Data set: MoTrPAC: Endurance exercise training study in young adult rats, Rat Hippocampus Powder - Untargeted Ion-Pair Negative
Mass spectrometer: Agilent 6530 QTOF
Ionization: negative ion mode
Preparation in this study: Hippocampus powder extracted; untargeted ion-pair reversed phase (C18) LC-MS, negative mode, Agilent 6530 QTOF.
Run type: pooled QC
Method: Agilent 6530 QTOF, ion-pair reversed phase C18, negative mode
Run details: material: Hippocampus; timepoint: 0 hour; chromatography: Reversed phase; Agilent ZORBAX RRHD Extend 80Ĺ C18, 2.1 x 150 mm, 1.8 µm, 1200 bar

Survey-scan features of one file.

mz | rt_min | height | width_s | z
391.284 | 17.16 | 1.8e3 | 9 | -
394.258 | 17.16 | 1.8e3 | 8 | -
852.513 | 17.16 | 1.1e3 | 12 | -
1181.005 | 17.16 | 1.0e3 | 9 | -
1137.512 | 17.17 | 3.0e3 | 10 | 2
564.345 | 17.17 | 2.3e3 | 7 | -
1180.502 | 17.17 | 1.6e3 | 12 | -
473.284 | 17.17 | 9.4e2 | 6 | -
1105.038 | 17.19 | 3.5e3 | 9 | 2
820.596 | 17.19 | 2.0e3 | 7 | -
1086.543 | 17.19 | 1.0e3 | 9 | -
1105.532 | 17.21 | 3.8e3 | 7 | -
1115.019 | 17.21 | 1.3e3 | 13 | 2
446.332 | 17.22 | 2.9e3 | 9 | 1
1180.005 | 17.22 | 1.6e3 | 12 | -
898.619 | 17.22 | 1.3e3 | 22 | -
744.639 | 17.22 | 1.2e3 | 7 | -
850.644 | 17.22 | 1.1e3 | 24 | -
891.544 | 17.22 | 1.0e3 | 11 | -
856.575 | 17.24 | 1.4e3 | 11 | -
713.630 | 17.24 | 1.3e3 | 19 | -
915.532 | 17.24 | 1.0e3 | 6 | -
409.312 | 17.26 | 2.6e3 | 8 | -
838.555 | 17.26 | 1.2e3 | 15 | -
339.200 | 17.26 | 1.1e3 | 83 | -
666.610 | 17.26 | 1.0e3 | 17 | -
778.580 | 17.26 | 9.9e2 | 20 | -
1018.596 | 17.26 | 9.4e2 | 13 | -
725.628 | 17.27 | 1.4e3 | 26 | -
847.554 | 17.27 | 1.2e3 | 14 | -
817.513 | 17.27 | 1.1e3 | 7 | -
963.487 | 17.27 | 9.9e2 | 14 | -
472.347 | 17.29 | 2.5e3 | 9 | 1
861.565 | 17.29 | 1.5e3 | 8 | -
897.632 | 17.29 | 1.4e3 | 36 | -
808.478 | 17.31 | 1.3e3 | 8 | -
913.517 | 17.31 | 9.1e2 | 14 | -
914.585 | 17.32 | 1.1e3 | 6 | -
794.538 | 17.34 | 4.1e3 | 10 | -
794.581 | 17.34 | 3.7e3 | 10 | -
1087.527 | 17.34 | 1.6e3 | 9 | -
1077.036 | 17.34 | 1.6e3 | 15 | -
863.579 | 17.34 | 1.5e3 | 15 | -
836.538 | 17.34 | 1.1e3 | 16 | -
312.173 | 17.34 | 1.1e3 | 8 | -
848.573 | 17.34 | 9.3e2 | 14 | -
780.514 | 17.36 | 1.5e3 | 8 | -
769.542 | 17.36 | 1.1e3 | 12 | -
785.583 | 17.37 | 9.9e2 | 7 | -
783.560 | 17.39 | 1.5e3 | 13 | -
1097.536 | 17.39 | 1.0e3 | 15 | 2
763.547 | 17.41 | 2.3e3 | 38 | -
857.570 | 17.41 | 1.1e3 | 10 | -
1087.023 | 17.42 | 1.2e3 | 8 | -
396.146 | 17.44 | 1.2e3 | 48 | -
835.580 | 17.44 | 1.1e3 | 8 | -
340.208 | 17.44 | 9.4e2 | 12 | -
491.329 | 17.44 | 9.2e2 | 9 | -
849.585 | 17.46 | 1.2e3 | 12 | -
